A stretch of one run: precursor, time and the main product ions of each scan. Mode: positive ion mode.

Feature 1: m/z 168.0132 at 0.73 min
  144.997 , 999
  130.981 , 157
  168.013 , 69
  153.997 , 35

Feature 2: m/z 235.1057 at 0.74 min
  235.106 , 999
  151.038 , 506
  111.053 , 179
  131.973 , 82
  217.122 , 57
  113.963 , 45
  207.099 , 37
  217.160 , 37
  217.085 , 34
  189.091 , 31
  189.127 , 28
  179.106 , 27
  175.112 , 27
  175.075 , 25
  193.122 , 24
  177.090 , 23
  151.075 , 22
  147.117 , 21

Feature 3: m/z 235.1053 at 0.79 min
  235.106 , 999
  151.038 , 480
  111.053 , 169
  131.973 , 45
  217.085 , 39
  193.121 , 31
  217.121 , 31
  189.091 , 27
  189.127 , 26
  217.159 , 26
  175.148 , 25
  175.112 , 24
  161.096 , 21
  175.075 , 21
  113.964 , 21
  193.087 , 20
  147.081 , 16
  161.060 , 15

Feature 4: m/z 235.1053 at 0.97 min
  235.106 , 999
  151.038 , 542
  111.053 , 191
  207.053 , 72
  217.157 , 36
  217.122 , 36
  175.112 , 31
  189.090 , 30
  217.085 , 25
  189.127 , 22
  193.121 , 20
  175.075 , 17
  217.012 , 17
  175.148 , 17
  147.116 , 17
  217.050 , 16
  193.085 , 15
  179.107 , 15

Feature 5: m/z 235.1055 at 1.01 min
  235.107 , 999
  151.038 , 486
  111.053 , 175
  207.054 , 59
  217.120 , 39
  217.158 , 34
  189.090 , 29
  189.127 , 28
  193.087 , 25
  217.086 , 24
  175.148 , 22
  217.014 , 19
  175.112 , 18
  175.076 , 16
  161.096 , 13
  177.091 , 13
  163.028 , 13
  193.122 , 13

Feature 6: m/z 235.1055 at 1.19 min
  235.104 , 999
  151.039 , 519
  111.053 , 167
  217.121 , 35
  217.084 , 33
  175.112 , 31
  189.091 , 27
  193.084 , 21
  217.157 , 21
  217.011 , 20
  161.095 , 19
  189.162 , 18
  193.121 , 16
  147.116 , 16
  177.126 , 15
  175.074 , 15
  189.125 , 15
  189.053 , 14

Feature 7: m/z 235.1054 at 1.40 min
  235.104 , 999
  151.038 , 520
  111.053 , 166
  217.012 , 65
  217.121 , 32
  217.157 , 25
  175.074 , 25
  189.089 , 25
  175.110 , 23
  217.085 , 19
  189.127 , 18
  119.085 , 16
  207.100 , 15
  163.038 , 15
  149.095 , 15
  161.095 , 15
  175.146 , 15
  189.163 , 15

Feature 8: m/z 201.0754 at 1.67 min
  201.073 , 999
  155.070 , 386
  137.059 , 189
  165.055 , 151
  183.065 , 132
  141.054 , 132
  173.096 , 91
  99.044 , 76
  101.023 , 49
  109.064 , 43
  173.059 , 42
  85.028 , 41
  113.059 , 37
  173.132 , 35
  159.116 , 34
  183.044 , 33
  145.064 , 33
  95.048 , 33

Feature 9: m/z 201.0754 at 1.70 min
  201.073 , 999
  155.070 , 341
  137.059 , 150
  165.054 , 136
  141.054 , 132
  99.044 , 103
  183.064 , 87
  173.060 , 65
  173.095 , 59
  177.069 , 48
  159.116 , 43
  113.060 , 42
  145.101 , 37
  109.064 , 35
  95.049 , 35
  101.023 , 34
  183.079 , 30
  159.080 , 30

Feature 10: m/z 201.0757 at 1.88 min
  201.073 , 999
  155.070 , 210
  99.044 , 121
  141.054 , 82
  137.059 , 71
  165.055 , 68
  183.065 , 66
  173.095 , 47
  143.033 , 37
  97.065 , 33
  145.100 , 30
  173.060 , 27
  159.079 , 27
  159.116 , 25
  145.064 , 24
  109.064 , 24
  113.059 , 24
  177.070 , 23

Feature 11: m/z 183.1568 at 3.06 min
  165.146 , 999
  183.157 , 83
  123.080 , 44
  165.090 , 40
  137.095 , 27
  165.054 , 21

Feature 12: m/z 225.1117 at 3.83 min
  225.109 , 999
  207.101 , 229
  179.106 , 119
  165.091 , 112
  179.070 , 60
  161.095 , 53
  165.054 , 52
  189.090 , 45
  151.076 , 41
  109.064 , 39
  193.085 , 31
  207.066 , 30
  147.080 , 29
  197.081 , 28
  167.070 , 27
  137.059 , 26
  123.080 , 25
  137.095 , 24

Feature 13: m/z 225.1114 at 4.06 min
  225.109 , 999
  207.101 , 435
  179.106 , 307
  151.075 , 271
  167.070 , 263
  165.090 , 263
  193.085 , 126
  165.054 , 123
  179.070 , 118
  161.095 , 103
  107.049 , 86
  189.090 , 85
  147.080 , 80
  137.095 , 77
  207.136 , 69
  137.059 , 66
  183.065 , 60
  207.064 , 60

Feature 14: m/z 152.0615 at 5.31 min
  152.061 , 999
  145.064 , 15
  146.068 , 12
  103.054 , 8
  127.054 , 7

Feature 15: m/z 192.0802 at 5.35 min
  192.080 , 999
  169.064 , 397
  146.104 , 23

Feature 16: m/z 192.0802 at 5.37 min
  169.064 , 999
  146.103 , 193
  164.078 , 149
  164.114 , 137

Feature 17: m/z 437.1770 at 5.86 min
  437.172 , 999
  333.166 , 67
  377.155 , 63
  393.188 , 57
  239.087 , 55
  405.149 , 49
  419.158 , 47
  419.210 , 44
  209.078 , 43
  251.089 , 39
  223.093 , 37
  249.109 , 37
  253.067 , 36
  333.129 , 36
  235.093 , 35
  319.151 , 33
  279.121 , 33
  265.105 , 32

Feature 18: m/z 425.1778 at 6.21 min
  425.174 , 999
  321.128 , 244
  365.153 , 93
  321.164 , 87
  393.149 , 83
  223.094 , 67
  249.112 , 57
  209.077 , 56
  307.149 , 56
  239.088 , 54
  211.058 , 53
  307.113 , 53
  237.108 , 47
  225.071 , 46
  253.103 , 46
  207.098 , 46
  251.087 , 42
  237.072 , 40

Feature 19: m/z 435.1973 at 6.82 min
  435.194 , 999
  375.174 , 61
  403.175 , 48
  265.104 , 44
  391.209 , 42
  279.120 , 37
  223.094 , 37
  263.126 , 36
  331.189 , 35
  239.089 , 34
  417.186 , 33
  331.149 , 33
  249.110 , 32
  221.079 , 32
  209.078 , 30
  129.054 , 29
  235.093 , 28
  193.083 , 28

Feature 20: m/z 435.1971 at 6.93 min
  435.194 , 999
  375.177 , 62
  331.186 , 45
  223.093 , 42
  239.088 , 36
  221.114 , 36
  209.078 , 35
  265.104 , 35
  403.169 , 34
  207.098 , 34
  417.183 , 34
  391.207 , 34
  331.141 , 34
  373.233 , 29
  219.098 , 28
  251.088 , 28
  249.108 , 28
  235.093 , 28

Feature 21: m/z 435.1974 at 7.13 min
  435.192 , 999
  375.176 , 75
  331.188 , 69
  223.094 , 49
  391.208 , 47
  403.170 , 39
  193.084 , 37
  331.152 , 35
  249.109 , 33
  239.088 , 33
  279.121 , 31
  237.109 , 30
  277.141 , 30
  417.225 , 30
  265.104 , 29
  321.131 , 29
  277.105 , 29
  235.094 , 28

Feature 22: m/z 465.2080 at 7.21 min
  361.198 , 999
  249.109 , 643
  433.180 , 607
  361.158 , 591
  295.114 , 582
  405.185 , 571
  281.099 , 512
  251.088 , 504
  223.093 , 486
  235.093 , 478
  263.125 , 477
  277.139 , 474
  253.103 , 444
  347.180 , 443
  251.124 , 429
  265.104 , 415
  307.149 , 414
  237.109 , 396

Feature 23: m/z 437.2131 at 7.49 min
  437.215 , 999
  333.203 , 98
  333.166 , 90
  377.192 , 83
  223.095 , 58
  207.100 , 54
  235.095 , 50
  265.104 , 48
  209.078 , 48
  393.186 , 46
  293.135 , 45
  225.073 , 44
  193.084 , 42
  253.105 , 41
  237.110 , 41
  251.126 , 39
  223.132 , 38
  405.187 , 37

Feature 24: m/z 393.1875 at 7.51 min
  393.184 , 999
  333.165 , 51
  361.161 , 39
  235.129 , 35
  289.141 , 35
  349.195 , 32
  375.213 , 28
  221.113 , 27
  333.202 , 27
  289.174 , 26
  223.093 , 23
  207.098 , 22
  357.163 , 21
  193.083 , 21
  279.154 , 21
  277.139 , 21
  291.154 , 20
  305.170 , 19

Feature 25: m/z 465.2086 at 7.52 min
  361.197 , 999
  361.158 , 707
  251.124 , 594
  239.088 , 536
  307.150 , 529
  237.109 , 513
  249.108 , 499
  277.139 , 472
  293.134 , 469
  235.130 , 460
  263.124 , 457
  347.180 , 456
  295.114 , 453
  447.234 , 444
  237.072 , 431
  265.103 , 428
  223.093 , 427
  233.114 , 422

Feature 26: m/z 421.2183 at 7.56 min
  421.222 , 999
  333.203 , 66
  377.197 , 44
  361.193 , 42
  361.160 , 42
  277.141 , 37
  237.109 , 35
  317.172 , 33
  209.078 , 33
  321.166 , 32
  251.087 , 31
  249.108 , 28
  307.151 , 27
  239.088 , 27
  251.125 , 27
  279.120 , 27
  223.094 , 26
  377.232 , 26

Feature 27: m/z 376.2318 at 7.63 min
  155.067 , 999
  213.108 , 756
  172.069 , 625
  344.189 , 321
  185.078 , 315
  364.989 , 234
  97.875 , 227
  87.019 , 225
  132.000 , 223
  80.924 , 221
  50.986 , 202
  114.912 , 195
  290.925 , 193
  135.163 , 189
  259.284 , 185
  63.904 , 174

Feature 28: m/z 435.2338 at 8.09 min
  435.239 , 999
  331.188 , 67
  219.099 , 48
  249.110 , 48
  209.077 , 47
  375.214 , 47
  265.104 , 45
  403.170 , 41
  223.094 , 38
  391.209 , 38
  375.176 , 37
  135.117 , 35
  279.120 , 33
  347.185 , 33
  237.111 , 32
  403.210 , 32
  277.141 , 31
  331.150 , 31

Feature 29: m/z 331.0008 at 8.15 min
  98.984 , 999
  176.988 , 184
  116.994 , 115
  174.991 , 88
  100.988 , 34
  140.010 , 27

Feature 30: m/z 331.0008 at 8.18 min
  98.984 , 999
  313.179 , 178
  176.989 , 131
  116.994 , 110
  313.216 , 101
  313.144 , 99
  285.184 , 95
  271.132 , 85
  285.150 , 83
  174.993 , 81
  271.167 , 67
  203.106 , 64
  95.086 , 55
  293.134 , 49
  159.066 , 49
  289.179 , 48
  231.123 , 48
  229.122 , 47

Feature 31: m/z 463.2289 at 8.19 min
  463.224 , 999
  403.207 , 62
  359.218 , 61
  307.150 , 59
  293.135 , 49
  359.183 , 49
  249.109 , 48
  251.125 , 47
  305.171 , 46
  279.121 , 45
  277.140 , 44
  233.115 , 43
  239.089 , 41
  209.078 , 40
  135.079 , 40
  263.125 , 40
  403.246 , 40
  251.089 , 39

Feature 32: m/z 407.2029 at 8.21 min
  407.200 , 999
  347.183 , 62
  193.083 , 42
  303.193 , 36
  389.230 , 32
  375.176 , 31
  235.131 , 29
  219.099 , 29
  207.099 , 28
  361.234 , 27
  347.219 , 27
  361.198 , 26
  237.109 , 24
  303.156 , 24
  223.096 , 23
  177.090 , 23
  233.115 , 23
  221.116 , 23

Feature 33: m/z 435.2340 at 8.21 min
  435.236 , 999
  331.188 , 52
  279.121 , 44
  209.078 , 42
  193.084 , 38
  375.214 , 37
  251.125 , 37
  375.177 , 35
  251.089 , 34
  95.085 , 33
  333.164 , 33
  417.223 , 33
  347.219 , 32
  179.068 , 31
  403.172 , 31
  237.109 , 31
  319.188 , 30
  207.100 , 30

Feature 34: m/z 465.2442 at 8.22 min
  465.250 , 999
  361.198 , 144
  405.227 , 130
  193.084 , 81
  265.104 , 71
  237.110 , 71
  293.136 , 58
  253.105 , 56
  181.084 , 56
  179.068 , 55
  337.160 , 55
  195.063 , 55
  335.182 , 54
  251.125 , 53
  225.073 , 53
  347.219 , 52
  351.214 , 51
  163.074 , 51

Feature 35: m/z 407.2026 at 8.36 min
  407.199 , 999
  347.181 , 60
  303.191 , 60
  389.232 , 46
  347.217 , 41
  263.126 , 32
  209.078 , 31
  237.108 , 30
  303.157 , 28
  349.196 , 28
  179.068 , 28
  193.083 , 28
  221.078 , 28
  265.140 , 27
  371.181 , 27
  361.197 , 26
  207.098 , 26
  137.057 , 26

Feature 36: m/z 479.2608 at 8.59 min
  479.268 , 999
  375.214 , 101
  193.083 , 85
  293.135 , 80
  307.187 , 70
  251.124 , 69
  307.150 , 67
  207.098 , 65
  219.099 , 57
  209.078 , 57
  291.155 , 56
  179.066 , 56
  249.108 , 56
  349.196 , 55
  265.138 , 52
  277.139 , 52
  419.238 , 51
  419.201 , 50

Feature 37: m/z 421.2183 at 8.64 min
  421.215 , 999
  361.198 , 67
  317.207 , 67
  361.235 , 43
  307.151 , 39
  317.172 , 35
  385.198 , 34
  123.080 , 33
  389.192 , 32
  207.099 , 32
  249.109 , 30
  193.083 , 29
  179.068 , 29
  137.095 , 28
  249.146 , 28
  237.108 , 27
  403.250 , 27
  251.125 , 26

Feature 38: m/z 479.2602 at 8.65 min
  479.267 , 999
  375.212 , 105
  251.125 , 73
  237.109 , 65
  419.237 , 58
  291.156 , 57
  265.138 , 56
  279.118 , 53
  293.135 , 51
  193.082 , 50
  375.248 , 49
  223.131 , 48
  253.103 , 46
  307.150 , 46
  209.078 , 45
  221.114 , 45
  139.074 , 44
  239.088 , 44

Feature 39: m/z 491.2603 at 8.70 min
  491.260 , 999
  305.135 , 59
  207.099 , 54
  279.121 , 53
  319.188 , 50
  163.111 , 50
  249.110 , 49
  291.157 , 48
  149.096 , 48
  223.093 , 47
  277.141 , 44
  319.153 , 44
  235.094 , 43
  275.163 , 43
  387.247 , 43
  331.188 , 43
  113.059 , 42
  239.088 , 42

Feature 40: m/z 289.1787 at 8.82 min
  289.177 , 999
  271.168 , 345
  243.173 , 144
  271.206 , 58
  229.158 , 51
  247.167 , 48
  229.122 , 45
  279.020 , 43
  261.183 , 37
  109.101 , 35
  243.136 , 34
  271.132 , 34
  175.110 , 33
  201.089 , 30
  173.131 , 29
  149.095 , 29
  161.095 , 28
  225.162 , 27

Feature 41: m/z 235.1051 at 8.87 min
  235.105 , 999
  151.039 , 567
  111.053 , 229
  152.042 , 24

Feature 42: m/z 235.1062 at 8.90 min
  235.105 , 999
  151.038 , 479
  111.053 , 183
  152.042 , 16

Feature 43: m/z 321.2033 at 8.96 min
  321.201 , 999
  303.193 , 32
  303.226 , 31
  261.183 , 23
  109.100 , 20
  289.178 , 20
  95.085 , 18
  165.090 , 17
  219.136 , 16
  123.116 , 15
  275.198 , 15
  121.100 , 15
  147.116 , 13
  261.147 , 13
  275.163 , 13
  107.085 , 12
  151.074 , 12
  135.080 , 12

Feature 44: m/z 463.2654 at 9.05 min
  463.268 , 999
  403.244 , 53
  375.250 , 49
  359.219 , 48
  375.288 , 48
  401.302 , 46
  431.244 , 45
  121.101 , 45
  277.178 , 44
  293.136 , 43
  237.110 , 43
  235.130 , 42
  277.142 , 41
  319.188 , 41
  193.085 , 41
  445.295 , 40
  291.157 , 40
  249.111 , 40

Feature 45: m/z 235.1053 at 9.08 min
  235.105 , 999
  151.038 , 452
  111.053 , 166
  217.158 , 11

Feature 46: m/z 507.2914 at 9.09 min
  507.284 , 999
  209.078 , 105
  335.183 , 92
  403.244 , 89
  307.151 , 87
  471.228 , 86
  295.149 , 64
  109.101 , 63
  249.182 , 62
  277.141 , 60
  389.263 , 57
  223.094 , 56
  321.166 , 56
  207.101 , 55
  221.115 , 55
  319.187 , 54
  333.204 , 54
  321.200 , 53

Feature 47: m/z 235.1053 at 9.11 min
  235.105 , 999
  151.038 , 442
  111.053 , 165
  217.158 , 12
  217.122 , 10
  175.111 , 9

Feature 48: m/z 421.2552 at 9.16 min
  421.258 , 999
  317.208 , 42
  109.101 , 32
  403.246 , 30
  193.084 , 29
  95.085 , 29
  385.195 , 28
  363.332 , 28
  318.275 , 28
  249.146 , 27
  123.041 , 26
  335.219 , 26
  107.085 , 26
  361.233 , 26
  123.117 , 25
  223.094 , 25
  265.105 , 25
  161.132 , 24

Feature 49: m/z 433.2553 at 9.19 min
  433.253 , 999
  373.234 , 51
  329.209 , 49
  95.085 , 47
  415.276 , 43
  109.101 , 40
  209.078 , 38
  107.085 , 38
  135.080 , 38
  149.095 , 37
  98.984 , 36
  245.094 , 36
  387.249 , 35
  261.148 , 35
  345.276 , 35
  389.262 , 34
  125.096 , 34
  207.099 , 33

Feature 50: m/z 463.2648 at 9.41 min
  463.259 , 999
  359.254 , 42
  359.215 , 41
  121.100 , 38
  109.100 , 38
  235.128 , 37
  279.157 , 35
  293.169 , 35
  221.114 , 35
  427.204 , 35
  153.090 , 34
  249.144 , 33
  223.091 , 33
  95.085 , 32
  205.082 , 31
  135.115 , 31
  307.150 , 30
  163.111 , 29

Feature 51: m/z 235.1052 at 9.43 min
  235.106 , 999
  151.038 , 440
  111.053 , 175
  179.106 , 33
  217.158 , 20
  217.193 , 20
  217.122 , 18
  175.147 , 16
  161.132 , 13
  189.126 , 12
  175.111 , 12
  147.116 , 12
  161.096 , 10
  217.084 , 9
  193.122 , 9
  135.116 , 9

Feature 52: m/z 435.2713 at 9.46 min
  435.273 , 999
  95.085 , 56
  279.155 , 53
  375.247 , 49
  399.211 , 43
  109.100 , 43
  251.124 , 38
  123.079 , 37
  249.146 , 37
  165.089 , 33
  331.222 , 32
  137.095 , 30
  135.116 , 30
  321.199 , 30
  221.113 , 29
  107.085 , 29
  121.100 , 29
  155.105 , 29

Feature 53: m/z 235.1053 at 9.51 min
  235.106 , 999
  151.038 , 486
  111.053 , 167
  217.195 , 22
  175.147 , 21
  179.107 , 21
  217.158 , 20
  217.121 , 19
  175.112 , 16
  189.163 , 16
  161.096 , 14
  189.128 , 13
  95.085 , 13
  147.116 , 12
  161.132 , 12
  189.090 , 12
  133.101 , 11
  175.075 , 10

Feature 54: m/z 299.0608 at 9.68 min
  281.189 , 999
  281.152 , 988
  197.132 , 811
  239.142 , 776
  253.195 , 676
  271.206 , 580
  83.085 , 568
  211.146 , 568
  253.157 , 564
  125.095 , 540
  243.099 , 514
  225.161 , 507
  239.177 , 487
  239.105 , 473
  187.111 , 472
  257.152 , 458
  107.085 , 452
  81.069 , 439

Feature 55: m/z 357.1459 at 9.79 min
  357.146 , 999
  339.230 , 25
  133.064 , 22
  109.101 , 22
  123.116 , 17
  145.101 , 16
  159.116 , 14
  299.198 , 12
  135.117 , 12
  137.132 , 12
  325.179 , 11
  339.268 , 11
  107.085 , 11
  329.245 , 11
  203.144 , 10
  137.095 , 9
  81.070 , 9
  215.106 , 8

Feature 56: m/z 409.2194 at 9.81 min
  109.101 , 999
  373.233 , 945
  95.085 , 802
  337.198 , 799
  109.064 , 573
  107.085 , 532
  305.207 , 529
  161.096 , 527
  121.101 , 513
  147.117 , 495
  83.085 , 476
  279.084 , 444
  209.078 , 387
  373.197 , 378
  177.090 , 375
  165.090 , 370
  279.158 , 362
  69.070 , 361

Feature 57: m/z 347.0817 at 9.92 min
  347.081 , 999
  123.080 , 18
  329.245 , 16
  109.100 , 13
  95.085 , 11
  251.141 , 10
  248.154 , 10
  332.058 , 8
  161.131 , 8
  266.163 , 8
  287.198 , 8
  329.210 , 8
  137.095 , 8
  149.095 , 7
  329.068 , 7
  149.131 , 7
  123.116 , 7
  287.162 , 7

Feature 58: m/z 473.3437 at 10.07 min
  473.343 , 999
  473.285 , 154

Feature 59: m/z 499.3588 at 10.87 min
  499.353 , 999
  109.101 , 105
  123.080 , 105
  123.117 , 87
  83.049 , 67
  401.310 , 64
  247.169 , 62
  452.498 , 59
  107.085 , 58
  119.085 , 57
  81.070 , 56
  185.063 , 52
  181.233 , 51
  219.801 , 48
  52.967 , 48
  62.043 , 46
  50.035 , 45
  103.077 , 45

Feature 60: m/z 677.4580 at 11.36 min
  677.449 , 999
  505.347 , 342
  421.218 , 312
  489.353 , 296
  211.093 , 139
  195.099 , 127
  467.367 , 85
  227.126 , 78
  557.398 , 74
  399.236 , 45
  483.363 , 35
  197.169 , 32
  170.132 , 28
  465.279 , 26
  385.178 , 26
  193.082 , 26
  487.260 , 25
  393.676 , 25

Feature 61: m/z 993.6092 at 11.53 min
  993.608 , 999
  481.276 , 259
  535.321 , 197
  681.380 , 124
  313.237 , 115
  735.428 , 61
  536.324 , 54
  201.111 , 46
  682.378 , 44
  881.468 , 40
  129.054 , 32
  482.278 , 30
  147.065 , 28
  213.169 , 27
  406.484 , 23
  182.840 , 18
  465.458 , 18
  161.969 , 18

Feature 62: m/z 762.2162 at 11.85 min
  301.058 , 999
  299.060 , 832
  167.055 , 719
  361.025 , 604
  300.061 , 503
  239.094 , 382
  91.057 , 366
  302.058 , 340
  360.028 , 300
  359.028 , 284
  169.052 , 282
  241.092 , 276
  362.026 , 248
  357.065 , 212
  225.042 , 200
  363.024 , 195
  303.057 , 186
  168.055 , 176

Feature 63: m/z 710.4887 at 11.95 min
  591.357 , 999
  647.419 , 909
  535.296 , 862
  553.304 , 452
  497.241 , 381
  479.228 , 299
  609.361 , 122
  199.168 , 114
  420.210 , 62
  76.006 , 57
  632.741 , 55
  539.981 , 54
  180.187 , 54
  80.981 , 52
  80.094 , 47
  74.006 , 46
  84.030 , 46

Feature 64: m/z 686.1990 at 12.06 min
  361.025 , 999
  359.027 , 827
  360.027 , 582
  239.094 , 490
  91.057 , 437
  167.055 , 334
  357.067 , 317
  225.042 , 260
  355.068 , 244
  299.060 , 195
  241.091 , 186
  356.068 , 155
  301.059 , 145
  240.095 , 124
  431.085 , 115
  285.008 , 110
  149.044 , 105
  227.041 , 104

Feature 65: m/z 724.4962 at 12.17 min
  567.320 , 999
  511.258 , 895
  623.384 , 355
  495.264 , 303
  551.327 , 193
  439.201 , 120
  605.366 , 90
  549.310 , 83
  679.438 , 67
  585.331 , 62
  529.266 , 59
  455.197 , 54
  607.385 , 45
  511.330 , 30
  107.000 , 29
  142.815 , 27
  493.245 , 27
  648.880 , 26

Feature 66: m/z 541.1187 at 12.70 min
  541.118 , 999
  328.752 , 70
  256.825 , 65
  498.314 , 63
  153.845 , 63
  436.886 , 63
  128.071 , 62
  118.125 , 59
  138.898 , 58
  171.799 , 58
  220.800 , 57
  127.138 , 56
  76.925 , 55

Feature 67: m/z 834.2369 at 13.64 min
  299.060 , 999
  239.094 , 883
  355.068 , 824
  167.055 , 611
  357.066 , 485
  301.058 , 462
  300.061 , 387
  356.069 , 384
  359.025 , 384
  91.057 , 316
  225.042 , 294
  361.023 , 281
  240.094 , 215
  360.027 , 203
  241.091 , 190
  375.076 , 172
  373.077 , 171
  149.044 , 167

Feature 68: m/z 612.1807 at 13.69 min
  357.067 , 999
  355.069 , 638
  239.094 , 565
  91.057 , 478
  299.061 , 393
  356.069 , 375
  301.058 , 351
  167.055 , 340
  241.091 , 281
  375.077 , 203
  285.009 , 199
  240.095 , 195
  300.061 , 187
  420.992 , 168
  287.010 , 142
  303.019 , 133
  373.079 , 117
  305.018 , 110

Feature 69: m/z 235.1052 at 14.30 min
  235.106 , 999
  151.038 , 485
  111.053 , 156
  217.121 , 27
  217.084 , 22
  217.158 , 20
  226.892 , 18
  211.925 , 18
  131.973 , 17
  177.089 , 15
  179.105 , 14
  175.110 , 14
  193.121 , 14
  161.095 , 13
  175.147 , 12
  207.101 , 12
  109.064 , 11
  147.115 , 11

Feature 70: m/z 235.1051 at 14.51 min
  235.106 , 999
  151.038 , 486
  111.053 , 171
  217.159 , 23
  217.120 , 23
  189.127 , 21
  175.075 , 18
  193.121 , 17
  217.086 , 16
  179.107 , 13
  207.100 , 12
  175.148 , 12
  133.101 , 12
  211.927 , 12
  175.111 , 11
  189.091 , 11
  177.127 , 10

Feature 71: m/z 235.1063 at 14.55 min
  235.106 , 999
  151.038 , 493
  111.053 , 180
  217.121 , 25
  217.085 , 24
  217.158 , 15
  189.127 , 15
  193.123 , 14
  175.075 , 14
  177.091 , 13
  175.112 , 12
  177.054 , 12
  133.101 , 12
  189.091 , 12
  175.148 , 11
  179.106 , 11

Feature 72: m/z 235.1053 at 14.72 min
  235.106 , 999
  151.038 , 449
  111.053 , 147
  217.121 , 22
  217.158 , 22
  175.112 , 19
  175.076 , 16
  217.086 , 15
  189.127 , 15
  189.091 , 13
  189.164 , 12
  211.927 , 12
  175.148 , 12
  161.096 , 11
  179.106 , 10
  177.091 , 10
  193.122 , 9

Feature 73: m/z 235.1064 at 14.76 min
  235.106 , 999
  151.038 , 505
  111.053 , 174
  217.121 , 27
  189.126 , 20
  175.074 , 19
  175.111 , 18
  189.090 , 16
  217.085 , 15
  217.158 , 14
  193.122 , 13
  179.106 , 12
  211.927 , 12
  161.095 , 11

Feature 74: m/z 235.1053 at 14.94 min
  235.106 , 999
  151.038 , 470
  111.053 , 158
  217.121 , 25
  217.084 , 18
  175.110 , 17
  179.106 , 17
  175.148 , 14
  217.158 , 14
  175.074 , 13
  193.085 , 12
  189.126 , 11
  189.090 , 10
  211.926 , 10
  177.091 , 10
  193.121 , 10

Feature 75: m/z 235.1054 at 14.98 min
  235.106 , 999
  151.038 , 505
  111.053 , 190
  217.123 , 31
  217.157 , 26
  175.111 , 20
  217.085 , 19
  189.126 , 19
  151.074 , 12
  189.089 , 12
  175.074 , 11
  189.162 , 11

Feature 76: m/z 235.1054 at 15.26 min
  235.104 , 999
  151.038 , 516
  111.053 , 193
  217.121 , 65
  175.075 , 49
  189.126 , 45
  189.089 , 40
  175.110 , 38
  217.157 , 33
  217.085 , 33
  163.074 , 30
  207.137 , 29
  189.053 , 27
  193.120 , 25
  207.099 , 25
  66.880 , 23
  190.123 , 18
  179.105 , 18

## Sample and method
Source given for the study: environmental samples
MS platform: LTQ Orbitrap Elite
Study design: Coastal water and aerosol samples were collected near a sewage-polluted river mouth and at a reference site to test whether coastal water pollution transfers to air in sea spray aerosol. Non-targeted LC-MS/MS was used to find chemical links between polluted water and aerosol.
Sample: material: sea spray aerosol on filter
Dataset: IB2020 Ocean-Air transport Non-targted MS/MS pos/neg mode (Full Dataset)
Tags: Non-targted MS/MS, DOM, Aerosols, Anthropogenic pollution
